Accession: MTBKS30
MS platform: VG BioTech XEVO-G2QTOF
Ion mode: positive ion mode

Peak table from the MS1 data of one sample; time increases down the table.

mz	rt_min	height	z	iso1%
130.161	11.15	3.5e2	-	-
615.406	11.15	6.3e2	-	-
207.155	11.15	4.7e2	-	-
124.088	11.15	3.7e2	-	-
297.238	11.15	3.2e2	-	-
601.414	11.15	3.1e2	-	-
289.140	11.15	3.0e2	-	-
282.277	11.16	8.0e2	-	-
622.277	11.16	7.2e2	-	-
267.271	11.16	4.3e2	-	-
381.247	11.16	3.9e2	-	-
130.158	11.16	5.6e2	-	-
525.235	11.16	4.2e2	-	-
661.412	11.16	3.2e2	-	-
170.096	11.16	3.4e2	-	-
279.094	11.16	3.8e2	-	-
600.402	11.17	6.9e2	-	-
124.085	11.17	4.7e2	-	-
254.153	11.17	4.4e2	-	-
391.279	11.17	3.8e2	-	-
591.255	11.17	3.2e2	-	-
617.408	11.17	3.2e2	-	-
142.097	11.17	4.8e2	-	-
589.250	11.17	3.0e2	-	-
281.248	11.17	5.5e2	-	-
200.163	11.17	4.0e2	-	-
181.119	11.18	6.8e2	-	-
591.262	11.18	4.7e2	-	-
251.184	11.18	3.3e2	-	-
124.088	11.18	3.6e2	-	-
236.140	11.18	3.4e2	-	-
620.264	11.18	3.3e2	-	-
637.271	11.18	3.2e2	-	-
631.230	11.18	3.0e2	-	-
589.242	11.18	4.5e2	1	45
202.179	11.19	4.4e2	-	-
256.258	11.19	2.9e2	-	-
200.165	11.19	4.6e2	1	18
621.288	11.19	3.3e2	-	-
589.247	11.19	5.8e2	-	-
207.156	11.20	5.3e2	-	-
354.414	11.20	4.3e2	-	-
242.286	11.20	3.1e2	-	-
130.161	11.20	4.5e2	-	-
599.394	11.20	5.4e2	-	-
235.180	11.20	5.2e2	-	-
693.458	11.20	3.0e2	-	-
240.159	11.21	6.5e2	-	-
589.257	11.21	3.8e2	-	-
600.403	11.21	5.6e2	-	-
600.425	11.21	4.2e2	-	-
142.094	11.21	3.0e2	-	-
124.085	11.21	4.8e2	-	-
149.018	11.21	3.3e2	-	-
381.242	11.22	5.0e2	-	-
616.399	11.22	3.3e2	-	-
594.263	11.22	7.7e2	-	-
283.264	11.22	3.4e2	-	-
236.142	11.22	4.1e2	-	-
607.298	11.22	2.9e2	-	-
385.269	11.23	3.2e2	-	-
270.279	11.23	4.6e2	-	-
451.280	11.23	4.2e2	-	-
163.110	11.23	3.6e2	-	-
480.280	11.23	3.3e2	-	-
182.190	11.23	3.3e2	-	-
615.405	11.23	6.3e2	-	-
480.288	11.23	3.3e2	-	-
367.188	11.23	3.0e2	-	-
191.958	11.23	3.0e2	-	-
661.426	11.23	6.6e2	-	-
153.138	11.23	6.0e2	-	-
592.267	11.23	4.3e2	-	-
245.111	11.23	4.5e2	-	-
661.405	11.24	7.5e2	-	-
451.286	11.24	4.8e2	-	-
289.140	11.24	3.4e2	-	-
236.146	11.24	3.2e2	-	-
589.250	11.24	3.2e2	-	-
601.416	11.24	3.0e2	-	-
299.701	11.24	4.6e2	-	-
254.153	11.24	3.9e2	-	-
202.176	11.24	3.0e2	-	-
171.149	11.24	6.0e2	-	-
601.408	11.24	3.0e2	-	-
242.284	11.24	2.9e2	-	-
662.400	11.24	3.6e2	-	-
473.322	11.24	3.0e2	-	-
170.095	11.25	4.2e2	-	-
235.179	11.25	4.6e2	-	-
354.405	11.25	4.0e2	-	-
607.290	11.25	3.7e2	-	-
289.143	11.25	3.4e2	-	-
245.115	11.26	6.4e2	-	-
283.268	11.26	3.5e2	-	-
271.278	11.26	6.0e2	-	-
271.272	11.26	4.9e2	-	-
124.086	11.26	5.8e2	-	-
240.164	11.27	5.6e2	-	-
245.111	11.27	4.6e2	-	-
202.182	11.27	3.2e2	-	-
281.250	11.27	3.4e2	-	-
289.138	11.28	3.5e2	-	-
130.159	11.28	6.4e2	-	-
111.023	11.28	3.0e2	-	-
200.164	11.28	4.7e2	-	-
391.281	11.28	3.5e2	-	-
289.142	11.28	4.0e2	-	-
299.702	11.28	3.3e2	-	-
181.124	11.29	4.8e2	-	-
202.179	11.29	3.1e2	-	-
525.246	11.29	2.9e2	-	-
124.090	11.29	3.0e2	-	-
135.080	11.29	5.2e2	-	-
153.138	11.30	5.9e2	-	-
240.159	11.30	5.3e2	-	-
479.287	11.30	4.4e2	-	-
381.241	11.30	3.4e2	-	-
662.417	11.30	5.8e2	-	-
451.278	11.30	3.2e2	-	-
593.287	11.30	3.0e2	-	-
615.402	11.31	5.3e2	1	53
271.272	11.31	3.1e2	-	-
235.179	11.31	3.3e2	-	-
601.423	11.31	3.5e2	-	-
240.162	11.32	5.4e2	-	-
354.411	11.32	4.6e2	-	-
615.415	11.32	4.9e2	-	-
202.178	11.32	3.8e2	-	-
136.021	11.32	3.6e2	-	-
202.182	11.32	2.9e2	-	-
245.107	11.32	3.8e2	-	-
335.197	11.32	3.1e2	-	-
479.278	11.32	7.6e2	-	-
143.125	11.32	3.0e2	-	-
245.114	11.33	7.3e2	-	-
600.405	11.33	6.8e2	-	-
299.701	11.33	5.7e2	-	-
153.136	11.33	5.2e2	-	-
600.427	11.33	5.2e2	-	-
242.284	11.33	3.8e2	-	-
335.203	11.33	3.3e2	-	-
661.403	11.33	6.8e2	-	-
451.276	11.33	3.6e2	-	-
142.097	11.33	3.2e2	-	-
593.278	11.33	5.0e2	-	-
236.144	11.33	3.5e2	-	-
240.159	11.34	6.0e2	-	-
254.153	11.34	3.8e2	-	-
349.176	11.34	3.5e2	-	-
251.186	11.34	3.1e2	-	-
353.208	11.34	3.0e2	-	-
621.279	11.34	3.2e2	-	-
182.187	11.34	3.1e2	-	-
532.329	11.34	3.8e2	-	-
623.290	11.34	3.1e2	-	-
112.087	11.34	4.5e2	-	-
599.424	11.35	4.8e2	-	-
607.285	11.35	3.2e2	-	-
245.114	11.35	7.8e2	-	-
525.236	11.35	7.7e2	-	-
254.156	11.35	3.4e2	-	-
171.149	11.36	7.3e2	-	-
202.180	11.36	3.9e2	-	-
335.197	11.36	3.8e2	-	-
351.195	11.36	3.2e2	-	-
207.155	11.36	3.2e2	-	-
242.287	11.36	3.0e2	-	-
200.163	11.36	3.3e2	-	-
226.184	11.37	4.6e2	-	-
661.416	11.37	3.4e2	-	-
235.182	11.37	3.1e2	-	-
135.079	11.37	5.8e2	-	-
339.342	11.37	4.0e2	-	-
254.152	11.37	3.8e2	-	-
234.962	11.37	2.9e2	-	-
349.178	11.37	3.8e2	-	-
234.965	11.37	3.0e2	-	-
335.203	11.38	2.9e2	-	-
367.185	11.38	2.9e2	-	-
526.224	11.38	4.0e2	-	-
200.167	11.38	3.2e2	-	-
661.405	11.38	3.1e2	-	-
146.980	11.39	6.2e2	-	-
335.198	11.39	3.5e2	-	-
610.302	11.39	5.2e2	-	-
639.282	11.39	4.8e2	-	-
354.412	11.39	3.9e2	-	-
207.159	11.39	4.3e2	-	-
251.186	11.39	3.0e2	-	-
599.417	11.40	5.0e2	-	-
655.267	11.40	5.2e2	-	-
655.278	11.40	6.8e2	1	50
651.290	11.40	4.1e2	-	-
235.182	11.40	3.1e2	-	-
1213.567	11.41	5.5e2	1	83
623.282	11.41	4.5e2	-	-
651.278	11.41	3.3e2	-	-
1251.525	11.41	2.9e2	-	-
240.158	11.41	4.3e2	-	-
